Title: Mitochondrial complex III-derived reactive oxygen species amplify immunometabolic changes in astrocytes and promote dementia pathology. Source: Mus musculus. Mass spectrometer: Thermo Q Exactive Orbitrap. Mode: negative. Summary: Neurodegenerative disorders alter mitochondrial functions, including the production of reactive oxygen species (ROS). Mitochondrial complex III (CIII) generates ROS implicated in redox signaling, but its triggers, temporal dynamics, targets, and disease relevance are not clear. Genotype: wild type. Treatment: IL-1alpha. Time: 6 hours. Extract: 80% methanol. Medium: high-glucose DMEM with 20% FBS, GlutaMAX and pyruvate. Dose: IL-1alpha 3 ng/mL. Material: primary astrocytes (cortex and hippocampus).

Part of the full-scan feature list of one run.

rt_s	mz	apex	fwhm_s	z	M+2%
133	240.100	2.1e5	9	-	-
133	254.116	2.1e5	9	-	-
133	169.052	2.0e5	5	-	-
133	223.074	2.0e5	6	-	-
133	138.031	1.9e5	14	-	-
133	164.058	1.9e5	8	-	-
133	200.058	1.8e5	5	-	-
133	252.100	1.8e5	6	-	-
133	176.094	1.7e5	6	-	-
133	185.154	1.5e5	14	-	-
133	159.030	1.4e5	5	-	-
133	125.083	1.3e5	11	-	-
133	151.026	5.5e4	40	-	-
134	215.165	4.0e4	14	-	-
136	92.033	5.0e4	26	-	-
136	98.044	4.6e4	30	-	-
137	230.997	1.4e5	11	-	-
138	367.064	8.3e4	15	-	-
139	190.073	6.0e5	4	-	-
139	187.062	6.0e5	4	-	-
139	204.089	5.8e5	4	-	-
139	127.051	5.8e5	5	-	-
139	205.073	5.7e5	4	-	-
139	139.051	5.7e5	5	-	-
139	92.025	5.7e5	30	-	-
139	160.052	5.7e5	5	-	-
139	180.078	5.5e5	5	-	-
139	165.078	5.4e5	5	-	-
139	148.063	5.3e5	4	-	-
139	164.083	5.3e5	5	-	-
139	192.089	5.3e5	4	-	-
139	166.062	5.2e5	5	-	-
139	201.089	5.2e5	4	-	-
139	154.062	5.1e5	5	-	-
139	201.078	5.0e5	5	-	-
139	149.083	5.0e5	4	-	-
139	158.047	4.8e5	4	-	-
139	191.094	4.7e5	5	-	-
139	178.062	4.7e5	5	-	-
139	125.036	4.6e5	6	-	-
139	188.094	4.6e5	4	-	-
139	179.057	4.6e5	5	-	-
139	212.094	4.6e5	4	-	-
139	214.073	4.5e5	4	-	-
139	158.072	4.5e5	4	-	-
139	183.067	4.5e5	4	-	-
139	203.094	4.4e5	4	-	-
139	210.078	4.4e5	4	-	-
139	116.025	4.4e5	5	-	-
139	217.084	4.1e5	4	-	-
139	115.051	4.1e5	11	-	-
139	176.083	4.1e5	5	-	-
139	193.073	4.1e5	5	-	-
139	81.046	4.1e5	5	-	-
139	141.067	4.0e5	5	-	-
139	174.067	4.0e5	4	-	-
139	228.089	4.0e5	4	-	-
139	137.083	3.9e5	6	-	-
139	199.074	3.8e5	4	-	-
139	243.100	3.8e5	4	-	-
139	151.062	3.7e5	5	-	-
139	218.104	3.6e5	5	-	-
139	110.036	3.6e5	13	-	-
139	173.047	3.5e5	4	-	-
139	113.036	3.5e5	105	-	-
139	230.104	3.5e5	4	-	-
139	152.046	3.4e5	5	-	-
139	164.094	3.4e5	6	-	-
139	227.105	3.4e5	6	-	-
139	156.057	3.3e5	5	-	-
139	119.061	3.3e5	5	-	-
139	192.078	3.3e5	5	-	-
139	239.105	3.2e5	4	-	-
139	146.036	3.2e5	4	-	-
139	137.047	3.2e5	5	-	-
139	191.057	3.2e5	5	-	-
139	164.046	3.1e5	5	-	-
139	211.074	3.1e5	4	-	-
139	168.078	3.1e5	5	-	-
139	122.072	3.1e5	5	-	-
139	237.089	3.1e5	4	-	-
139	254.116	3.0e5	4	-	-
139	214.110	2.9e5	4	-	-
139	140.046	2.9e5	5	-	-
139	137.072	2.9e5	5	-	-
139	152.083	2.9e5	4	-	-
139	151.051	2.8e5	6	-	-
139	255.100	2.8e5	4	-	-
139	226.085	2.8e5	4	-	-
139	188.058	2.8e5	5	-	-
139	178.073	2.7e5	4	-	-
139	223.074	2.7e5	4	-	-
139	104.025	2.7e5	5	-	-
139	119.025	2.7e5	5	-	-
139	257.115	2.7e5	4	-	-
139	229.084	2.6e5	4	-	-
139	219.089	2.6e5	5	-	-
139	241.084	2.6e5	4	-	-
139	240.100	2.6e5	4	-	-
139	142.041	2.5e5	5	-	-
